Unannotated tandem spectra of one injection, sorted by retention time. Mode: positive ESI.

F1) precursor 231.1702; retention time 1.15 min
Peak m/z:
111.9988, 116.0670, 121.0628, 129.1002, 132.1037, 185.0774, 185.1610, 186.0498, 186.1681, 195.0473, 204.0745, 212.0472, 212.0857, 214.1196, 215.9904, 216.0704, 216.9932, 221.0940, 221.9146, 224.9978, 225.9947, 226.1161, 226.8379, 229.1624, 231.1712
I:
79, 151, 44, 107, 186, 131, 190, 63, 115, 87, 75, 127, 159, 127, 91, 83, 230, 95, 107, 274, 182, 123, 83, 99, 999

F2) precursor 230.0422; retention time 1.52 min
Peak m/z:
86.0953, 97.9906, 148.0586, 158.0623, 194.0195, 195.1346, 196.1210, 219.0545, 226.1498, 230.0436
I:
97, 44, 57, 119, 69, 66, 66, 57, 75, 999

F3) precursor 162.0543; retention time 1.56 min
Peak m/z:
90.9486, 115.9927, 116.0485, 117.0497, 119.0165, 134.0513, 142.0119, 147.0497, 148.0435, 162.0523
I:
59, 62, 139, 46, 90, 72, 90, 67, 88, 999

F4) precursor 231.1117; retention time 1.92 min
Peak m/z:
84.0793, 98.9899, 115.0522, 125.0892, 130.0675, 140.0482, 143.0729, 144.0745, 154.0635, 155.0739, 156.0902, 157.0889, 158.0952, 159.1010, 167.0737, 168.0814, 169.0901, 172.0720, 185.1007, 187.0560, 187.1259, 188.0683, 189.0451, 200.1419, 213.1202, 214.0855, 215.0882, 231.1139
I:
26, 28, 30, 28, 57, 35, 117, 63, 47, 27, 24, 24, 646, 237, 35, 77, 23, 34, 34, 29, 23, 241, 28, 28, 34, 409, 41, 999

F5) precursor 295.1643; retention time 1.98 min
Peak m/z:
86.0905, 97.0988, 101.0421, 135.8780, 136.0723, 137.0794, 138.0886, 147.0519, 162.9764, 169.0500, 188.0863, 191.0739, 196.0704, 196.1083, 201.1348, 217.0170, 234.0088, 240.8777, 240.9912, 251.9191, 257.2492, 262.0216, 272.1617, 275.2643, 278.0802, 283.0295, 293.2827, 295.1663
I:
94, 68, 66, 63, 407, 73, 43, 78, 61, 83, 58, 56, 56, 63, 58, 101, 53, 46, 58, 63, 48, 66, 96, 73, 46, 58, 81, 999

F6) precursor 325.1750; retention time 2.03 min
Peak m/z:
84.0463, 87.0438, 154.0750, 160.0756, 161.0154, 182.0799, 183.1427, 188.0719, 201.0247, 201.0700, 207.1102, 208.1181, 209.1546, 211.0353, 221.0120, 223.1571, 225.1159, 228.9659, 247.2407, 254.9608, 262.1096, 271.9930, 279.1989, 301.0287, 315.0764, 317.1768, 323.1438, 325.1775
I:
23, 32, 28, 27, 25, 30, 26, 27, 31, 37, 249, 100, 32, 34, 36, 28, 45, 25, 23, 23, 28, 32, 40, 43, 27, 37, 27, 999

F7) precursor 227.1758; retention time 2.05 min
Peak m/z:
96.0798, 167.0879, 187.0705, 203.0904, 204.9691, 209.0248, 227.1773
I:
124, 65, 47, 153, 69, 98, 999

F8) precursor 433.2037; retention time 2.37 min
Peak m/z:
86.0969, 88.0406, 107.0486, 120.0852, 130.0498, 163.0368, 175.0986, 176.0478, 185.0703, 189.0732, 190.1296, 198.0914, 199.1782, 202.0908, 204.0051, 227.1189, 257.0604, 265.0729, 270.0895, 303.0826, 312.1434, 357.1317, 363.1959, 366.1185, 375.2205, 390.1727, 431.2296, 433.2086
I:
68, 82, 54, 77, 84, 54, 52, 88, 52, 88, 59, 63, 56, 79, 68, 63, 54, 113, 54, 56, 82, 61, 54, 63, 65, 56, 82, 999

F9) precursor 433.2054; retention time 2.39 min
Peak m/z:
77.0396, 81.0693, 84.0816, 86.0903, 129.1031, 130.0852, 132.0810, 136.0749, 140.0691, 160.0751, 161.1161, 173.1298, 175.1193, 183.1185, 195.0791, 223.1069, 230.0963, 247.1291, 265.1195, 277.1508, 278.0786, 285.1078, 403.1121, 415.1718, 417.2170, 431.1399, 431.2032, 433.2056
I:
162, 142, 248, 166, 268, 187, 195, 162, 166, 240, 171, 219, 154, 171, 142, 219, 158, 146, 142, 183, 175, 146, 146, 162, 183, 166, 199, 999

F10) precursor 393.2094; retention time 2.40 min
Peak m/z:
84.0767, 86.0948, 110.0670, 112.0889, 120.0813, 130.0590, 130.0828, 136.0736, 144.0418, 152.1124, 176.1064, 179.0786, 196.0701, 213.1635, 227.1788, 235.0703, 235.1421, 282.1164, 293.1472, 301.1195, 304.1331, 329.1077, 334.1549, 351.1430, 361.8651, 377.1525, 391.1914, 393.2099
I:
141, 225, 65, 111, 113, 121, 67, 106, 78, 82, 91, 76, 72, 97, 93, 89, 113, 76, 74, 82, 89, 72, 76, 78, 80, 69, 85, 999

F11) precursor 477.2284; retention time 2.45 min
Peak m/z:
83.0120, 84.0822, 85.0654, 102.0531, 108.0416, 120.0777, 123.0614, 129.0961, 132.0781, 134.0612, 147.0735, 183.1206, 203.0855, 260.0896, 269.0772, 272.1564, 278.1262, 285.0725, 326.1363, 366.1168, 373.1423, 377.1924, 404.4750, 447.1846, 450.1980, 457.1859, 459.1898, 477.2317
I:
72, 86, 61, 62, 61, 79, 68, 81, 73, 64, 83, 72, 90, 68, 64, 90, 75, 70, 88, 62, 64, 68, 75, 62, 62, 62, 64, 999

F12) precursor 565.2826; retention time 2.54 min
Peak m/z:
84.0817, 115.0547, 120.0766, 136.0607, 147.1106, 150.0731, 154.1236, 158.0969, 160.0873, 176.0833, 183.0762, 187.0988, 198.0846, 212.0631, 242.0480, 247.0781, 270.0935, 284.1108, 307.2091, 355.0807, 363.1779, 410.2252, 419.7499, 423.6574, 426.2042, 494.2579, 524.2795, 565.2827
I:
59, 53, 105, 93, 59, 58, 53, 56, 81, 78, 64, 68, 70, 53, 58, 53, 61, 58, 54, 56, 100, 56, 59, 56, 64, 56, 58, 999

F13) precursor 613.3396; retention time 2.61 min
Peak m/z:
84.0841, 86.0961, 120.0803, 121.0590, 123.0416, 128.0754, 136.0738, 142.0489, 155.0623, 196.0825, 199.0690, 204.0652, 215.1369, 217.1256, 237.1337, 325.1518, 332.1161, 353.1738, 384.1146, 400.1463, 461.4039, 466.7278, 468.2264, 498.2991, 609.3323, 610.3179, 611.3132, 613.3371
I:
27, 54, 56, 27, 31, 33, 44, 30, 33, 25, 27, 47, 30, 30, 33, 30, 30, 52, 42, 28, 27, 30, 27, 29, 28, 39, 29, 999

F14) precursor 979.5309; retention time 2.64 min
Peak m/z:
89.0564, 122.0600, 136.1229, 159.0921, 188.1033, 262.0855, 287.1505, 300.1287, 344.1713, 415.1095, 424.1725, 432.1665, 478.1912, 481.1583, 556.2841, 571.2769, 593.3044, 617.1623, 656.7288, 659.2325, 795.3152, 886.3724, 921.0950, 949.3052, 958.5550, 959.5590, 975.5619, 979.5275
I:
16, 12, 15, 12, 13, 13, 13, 12, 14, 17, 13, 13, 19, 15, 17, 14, 14, 13, 13, 13, 14, 12, 16, 15, 21, 19, 15, 999

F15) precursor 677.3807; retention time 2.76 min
Peak m/z:
87.0434, 89.0579, 90.0614, 99.0428, 113.0606, 131.0647, 133.0846, 137.0596, 155.0687, 175.1092, 177.1120, 178.1157, 199.0974, 207.0504, 217.1122, 243.1185, 277.0973, 283.1738, 287.1495, 305.1522, 331.1744, 349.1828, 375.1959, 481.2740, 525.2906, 674.3561, 674.8615, 675.3627
I:
191, 773, 60, 67, 70, 74, 999, 133, 130, 65, 408, 65, 80, 82, 80, 61, 64, 76, 96, 62, 94, 128, 98, 57, 108, 573, 245, 186

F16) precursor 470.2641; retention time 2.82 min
Peak m/z:
85.0269, 86.0976, 120.0821, 130.0491, 132.0831, 151.0365, 156.0725, 168.1003, 178.0514, 272.1322, 273.1290, 280.0644, 287.1136, 301.1451, 313.1101, 328.1236, 330.1485, 345.1540, 349.1795, 377.1549, 380.1628, 390.2194, 437.1968, 467.2129, 467.2900, 468.2386, 468.3105, 470.2620
I:
172, 246, 162, 177, 182, 157, 192, 202, 177, 231, 187, 182, 162, 157, 187, 153, 167, 177, 162, 153, 167, 197, 187, 162, 217, 212, 399, 999

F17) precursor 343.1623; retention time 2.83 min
Peak m/z:
95.0908, 110.0590, 121.0830, 123.0917, 123.1070, 153.0925, 168.0843, 175.1381, 184.0659, 189.1213, 191.0626, 195.0684, 201.0865, 208.1433, 213.1120, 224.0731, 235.1238, 237.0475, 254.0147, 254.1569, 271.1760, 287.1250, 295.1340, 306.2477, 324.0974, 327.1396, 333.6805, 343.1629
I:
119, 101, 76, 107, 86, 76, 92, 92, 107, 113, 86, 89, 116, 98, 140, 76, 73, 79, 101, 128, 89, 73, 76, 79, 89, 95, 104, 999

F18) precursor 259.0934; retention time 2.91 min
Peak m/z:
85.0676, 113.0951, 141.0620, 177.1189, 189.0755, 198.0696, 212.0957, 225.1426, 234.1594, 259.0958
I:
73, 67, 39, 112, 61, 84, 39, 59, 78, 999

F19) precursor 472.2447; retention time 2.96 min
Peak m/z:
83.0821, 86.0922, 123.0855, 126.0889, 135.0793, 151.0756, 192.0986, 213.1003, 227.1169, 244.0917, 244.1204, 259.1395, 273.1209, 287.1402, 301.1524, 347.1567, 393.1215, 407.1852, 408.1487, 412.2169, 428.2189, 448.6716, 454.2277, 455.2501, 469.2112, 470.2092, 470.2385, 472.2441
I:
47, 26, 32, 34, 35, 28, 25, 42, 32, 23, 30, 27, 24, 27, 36, 201, 26, 22, 24, 39, 22, 23, 46, 39, 35, 46, 49, 999

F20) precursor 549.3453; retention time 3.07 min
Peak m/z:
136.0736, 164.0706, 182.0805, 195.0932, 196.1052, 209.1107, 210.1149, 211.1219, 212.1276, 225.1366, 226.1424, 227.1577, 239.1551, 241.1676, 269.1282, 270.1309, 271.1455, 284.1541, 285.1582, 299.1765, 300.1838, 301.1866, 302.1918, 424.2600, 425.2682, 426.2714, 547.3658, 549.3447
I:
17, 16, 17, 34, 16, 19, 18, 38, 26, 102, 28, 39, 31, 32, 18, 23, 23, 16, 20, 376, 375, 62, 17, 57, 159, 41, 20, 999

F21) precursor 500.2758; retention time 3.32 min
Peak m/z:
83.0538, 135.0713, 136.0694, 170.0717, 198.0614, 210.0952, 214.1076, 215.0850, 227.1189, 228.1876, 235.1583, 266.1161, 272.1246, 287.1385, 293.1319, 302.1355, 345.1448, 345.1791, 346.1555, 347.1570, 375.1865, 391.2615, 439.0565, 463.3073, 472.2575, 497.3271, 498.2989, 500.2768
I:
30, 39, 27, 38, 36, 33, 36, 28, 47, 28, 29, 33, 28, 30, 31, 39, 70, 30, 114, 32, 80, 38, 28, 29, 39, 39, 46, 999

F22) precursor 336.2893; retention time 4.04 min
Peak m/z:
83.0447, 100.0729, 110.1032, 121.0642, 121.0982, 126.0853, 136.1096, 140.1063, 166.1241, 167.1279, 182.1467, 199.0029, 209.0908, 215.1061, 219.2102, 236.1214, 236.2551, 243.1678, 245.1321, 263.0732, 276.2661, 278.2477, 279.2233, 306.2398, 317.2357, 334.2036, 336.2917
I:
20, 36, 41, 26, 39, 41, 39, 39, 39, 22, 56, 29, 27, 48, 39, 60, 60, 31, 32, 31, 49, 138, 46, 36, 43, 34, 999

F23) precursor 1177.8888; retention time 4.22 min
Peak m/z:
135.1163, 161.1319, 175.1488, 195.1373, 215.1798, 221.1539, 229.1948, 243.2120, 247.1700, 261.1847, 275.2004, 321.2576, 339.2684, 340.2737, 357.2796, 358.2826, 359.2863, 375.2894, 767.5876, 785.5936, 786.5980, 787.6039
I:
25, 22, 24, 37, 47, 35, 24, 23, 37, 27, 32, 28, 66, 21, 999, 257, 31, 78, 27, 344, 162, 37

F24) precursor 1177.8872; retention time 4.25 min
Peak m/z:
149.1321, 161.1320, 175.1475, 189.1634, 195.1375, 201.1637, 215.1781, 221.1527, 243.2116, 247.1685, 261.1838, 275.2037, 321.2587, 339.2683, 357.2788, 358.2823, 359.2854, 375.2899, 767.5835, 783.5767, 785.5933, 786.5963, 787.5994
I:
29, 33, 23, 27, 41, 25, 41, 31, 24, 41, 23, 27, 30, 69, 999, 247, 35, 83, 20, 22, 349, 143, 33

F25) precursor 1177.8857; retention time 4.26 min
Peak m/z:
175.1464, 181.1242, 195.1363, 203.1767, 215.1783, 243.2088, 247.1671, 261.1826, 321.2512, 339.2641, 357.2773, 358.2822, 359.2817, 375.2895, 376.2953, 393.2968, 767.5775, 783.5644, 784.5912, 785.5930, 786.5978, 787.5965
I:
35, 20, 34, 21, 44, 40, 29, 37, 24, 58, 999, 270, 31, 50, 56, 20, 46, 38, 26, 407, 201, 64

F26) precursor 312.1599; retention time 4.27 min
Peak m/z:
84.0817, 95.0895, 103.0623, 112.0770, 115.0557, 128.0615, 131.0482, 135.0387, 138.0544, 141.0505, 141.0712, 142.0772, 149.0544, 149.1251, 162.0644, 169.0617, 169.0898, 171.0557, 197.0574, 198.0637, 199.0746, 210.1442, 227.0695, 227.0960, 228.0739, 241.2062, 264.1110, 312.1604
I:
132, 121, 106, 434, 109, 113, 117, 128, 106, 147, 230, 219, 147, 102, 132, 999, 113, 155, 151, 109, 207, 102, 954, 189, 362, 113, 102, 663

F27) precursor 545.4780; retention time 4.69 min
Peak m/z:
85.0634, 95.0850, 97.0993, 107.0834, 109.0972, 111.0784, 111.1187, 135.1130, 136.1183, 139.1108, 141.1667, 149.1351, 153.1234, 157.1206, 167.1379, 171.1750, 181.1567, 185.1534, 186.0638, 199.1629, 219.2097, 220.2139, 237.2216, 238.2216, 255.2311, 256.2345, 257.2361, 542.3160
I:
55, 81, 75, 43, 39, 53, 45, 72, 63, 52, 50, 46, 77, 55, 98, 82, 88, 62, 38, 55, 139, 93, 335, 72, 999, 88, 89, 40

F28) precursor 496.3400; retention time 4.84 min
Peak m/z:
86.0963, 104.1047, 125.0050, 140.0608, 165.0905, 166.0939, 184.0730, 185.0707, 199.1247, 258.1154, 313.2739, 325.2754, 333.2787, 346.2232, 370.1197, 380.3294, 383.7133, 439.3214, 440.3266, 457.3188, 458.3262, 459.2800, 461.2296, 478.3314, 479.3355, 486.3471, 493.2912, 496.3414
I:
14, 178, 13, 16, 27, 19, 497, 18, 14, 18, 14, 14, 15, 14, 15, 17, 16, 16, 15, 15, 14, 14, 16, 38, 24, 14, 17, 999

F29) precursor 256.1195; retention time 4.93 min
Peak m/z:
147.0536, 173.0584, 174.0666, 180.0709, 181.0737, 187.0759, 188.0806, 189.0920, 191.1070, 195.0935, 196.0994, 197.1074, 198.1251, 203.0860, 203.1050, 204.1042, 205.1029, 208.0950, 215.1098, 217.1019, 218.1142, 224.1146, 226.1105, 226.1572, 233.1145, 234.1239, 238.1100, 244.0920
I:
75, 54, 70, 90, 226, 61, 237, 302, 63, 114, 725, 70, 84, 61, 104, 58, 167, 144, 351, 251, 56, 165, 999, 67, 246, 56, 288, 74

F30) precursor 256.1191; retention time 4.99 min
Peak m/z:
81.0531, 131.0751, 134.9918, 150.0538, 155.0680, 168.0673, 174.0621, 180.0660, 181.0742, 182.0807, 183.0931, 184.0893, 188.9403, 189.0951, 195.1341, 196.0944, 197.1085, 200.0836, 203.1059, 204.1028, 207.0838, 215.1078, 224.1091, 226.1087, 226.1688, 227.1136, 235.9126, 238.1052
I:
53, 45, 47, 81, 51, 124, 45, 96, 43, 55, 49, 43, 66, 156, 58, 79, 83, 111, 173, 68, 83, 337, 92, 999, 49, 55, 47, 119

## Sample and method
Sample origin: Homo sapiens
Mass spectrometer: maXis
Extract: methanol-water (1:1)
Clinical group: healthy
Material: feces
Method: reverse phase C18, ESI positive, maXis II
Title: twin study
Keywords: fecal, NAFLD, twins
Accession: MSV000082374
